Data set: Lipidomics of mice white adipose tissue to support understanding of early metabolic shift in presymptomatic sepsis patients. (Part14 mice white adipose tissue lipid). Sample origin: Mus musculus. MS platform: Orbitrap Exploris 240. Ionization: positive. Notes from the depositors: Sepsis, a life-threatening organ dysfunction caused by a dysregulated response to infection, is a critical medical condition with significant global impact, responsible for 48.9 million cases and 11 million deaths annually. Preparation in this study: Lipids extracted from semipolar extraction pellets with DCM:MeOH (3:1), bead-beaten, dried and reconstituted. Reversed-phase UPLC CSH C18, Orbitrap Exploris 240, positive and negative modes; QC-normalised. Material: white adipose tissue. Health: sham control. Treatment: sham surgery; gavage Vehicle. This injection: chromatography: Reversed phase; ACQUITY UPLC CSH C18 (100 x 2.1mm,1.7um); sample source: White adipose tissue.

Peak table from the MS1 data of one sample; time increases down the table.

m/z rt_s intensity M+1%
940.228 413 1.0e6 85
910.218 413 5.4e5 88
954.244 413 3.4e5 92
416.365 416 1.9e6 28
770.570 416 3.5e5 45
433.368 416 3.2e5 36
772.527 416 3.1e5 51
438.347 416 2.8e5 30
415.357 416 2.6e5 -
706.539 418 1.5e6 48
1165.138 418 2.9e5 97
1164.137 418 2.5e5 -
760.200 419 6.5e5 67
609.449 421 2.8e5 44
604.494 421 7.1e5 42
1000.268 422 2.9e5 96
1042.279 422 2.5e5 102
986.216 423 5.8e5 93
597.449 425 7.2e5 46
592.494 425 1.7e6 40
832.585 425 1.1e6 54
737.641 425 2.7e5 -
620.525 426 5.4e5 42
686.219 426 4.6e5 69
613.423 426 4.4e5 36
908.314 427 2.3e5 -
836.544 429 2.3e6 51
729.590 430 8.0e5 50
788.310 432 6.4e5 -
786.310 432 1.0e6 -
628.194 432 4.7e5 -
669.176 433 1.1e6 46
745.192 433 5.7e5 -
299.062 433 4.7e5 -
556.441 433 2.5e5 -
570.458 433 2.5e5 -
800.323 433 2.5e6 75
667.177 433 2.0e6 -
668.178 433 1.5e6 -
787.311 433 8.9e5 -
734.560 433 7.9e5 -
429.089 433 6.1e5 41
355.070 433 5.0e5 27
789.309 433 3.7e5 -
804.491 433 2.8e5 -
288.922 433 2.5e5 -
651.145 433 2.4e5 57
750.216 433 2.3e5 71
729.240 433 2.3e5 -
749.215 433 2.3e5 -
790.247 434 1.2e6 72
765.191 434 7.6e5 66
203.086 434 4.7e5 -
359.029 434 4.7e5 36
758.276 434 3.4e5 75
202.078 435 1.8e6 10
744.191 435 6.9e5 -
771.274 435 6.3e5 -
785.285 435 5.3e5 -
768.188 435 2.7e5 -
760.201 435 2.8e6 68
429.373 435 9.1e5 -
836.198 435 6.9e5 66
816.263 435 4.2e5 -
864.231 435 2.2e5 -
430.379 436 6.3e5 36
817.265 436 3.9e5 78
912.208 437 2.8e5 82
454.462 437 3.3e5 -
911.219 438 2.2e5 -
904.591 440 1.2e6 60
906.314 440 4.5e5 91
887.564 441 2.8e5 59
1000.267 441 3.1e5 96
630.510 443 7.7e5 44
862.288 443 4.8e5 82
635.465 443 4.0e5 54
866.523 443 2.4e5 63
764.523 444 2.6e6 50
804.551 444 1.2e6 48
651.438 444 3.4e5 40
658.541 444 3.3e5 45
221.111 446 5.0e5 -
748.527 449 7.5e5 47
582.510 449 3.6e5 35
722.512 449 2.8e5 40
554.478 451 1.5e6 38
559.433 451 1.0e6 33
575.407 451 7.0e5 36
586.439 451 2.3e5 30
659.528 452 4.5e5 48
819.264 453 1.4e6 45
788.233 453 1.0e6 78
702.493 453 2.3e5 81
873.160 455 2.3e6 73
878.242 455 7.0e5 89
912.200 455 3.8e5 78
892.257 455 2.9e5 -
834.221 455 2.6e5 72
857.185 455 2.4e6 86
817.193 455 2.3e6 -
836.199 455 2.3e6 81
818.194 455 2.1e6 -
819.191 455 1.8e6 44
686.219 455 1.0e6 70
864.230 455 9.7e5 -
865.231 455 8.6e5 84
790.538 456 2.6e6 50
861.183 456 5.3e5 -
609.593 456 5.2e5 55
893.256 457 5.1e5 -
536.504 457 1.9e6 40
604.493 457 5.7e5 44
518.493 459 1.4e6 39
558.486 459 6.3e5 35
630.508 459 3.7e5 -
812.544 460 2.0e6 -
830.567 460 3.9e5 44
988.217 460 2.4e5 -
669.155 461 3.1e6 63
848.542 461 4.0e5 54
203.081 461 3.7e5 -
801.158 461 3.6e5 65
686.181 461 3.3e5 -
816.622 461 3.1e5 82
711.203 461 2.8e5 67
785.186 461 2.6e5 -
878.519 461 2.5e5 -
796.525 462 1.4e6 45
782.188 462 1.4e6 -
813.547 462 1.0e6 28
398.762 462 4.9e5 52
790.248 462 4.5e5 222
917.544 462 3.7e5 51
914.530 462 3.1e5 67
792.245 462 2.8e5 66
942.527 462 2.8e5 52
986.221 462 2.6e5 83
781.055 462 2.5e5 -
865.530 462 2.5e5 -
371.240 462 2.4e5 -
769.559 462 2.2e5 -
842.522 463 8.6e5 56
802.246 463 5.5e5 -
803.249 463 5.4e5 -
203.086 463 5.3e5 -
791.249 463 5.2e5 102
759.221 463 3.7e5 -
863.287 463 3.3e5 82
630.193 463 2.3e5 -
911.511 463 2.3e5 -
797.162 463 2.1e6 72
783.186 463 1.1e6 41
758.223 463 4.4e5 -
725.165 463 2.7e5 64
831.658 463 2.6e5 53
512.416 463 2.3e5 -
781.187 464 1.9e6 -
832.295 464 5.9e5 76
777.542 464 3.7e5 70
862.287 464 3.3e5 -
687.185 464 2.8e5 -
910.511 464 3.7e5 -
839.563 464 2.5e5 -
667.177 464 2.3e5 65
838.560 466 3.5e5 -
906.312 470 3.0e5 -
721.163 470 2.4e5 -
724.528 471 2.6e5 -
581.497 472 7.6e5 -
907.315 472 2.8e5 -
717.590 473 6.4e5 53
880.261 474 1.8e6 86
445.368 474 1.3e6 36
608.526 474 7.9e5 -
940.227 474 6.1e5 82
489.431 474 5.9e5 -
742.283 474 4.5e5 61
536.504 474 3.0e5 35
714.250 474 2.9e5 47
894.276 474 5.1e5 89
503.470 474 4.5e5 -
852.230 475 2.1e6 78
806.567 475 1.7e6 -
908.293 475 1.1e6 82
881.735 475 7.9e5 66
593.158 475 4.9e5 49
566.457 475 3.9e5 40
468.336 476 1.5e6 39
788.543 476 1.1e6 -
488.434 476 9.5e5 -
790.537 476 3.9e5 51
857.185 476 2.4e5 80
1014.823 476 2.4e5 69
411.770 476 2.3e5 44
834.600 476 1.1e6 52
912.197 476 6.5e5 84
968.259 476 5.4e5 80
807.570 477 8.1e5 -
822.540 477 3.0e5 44
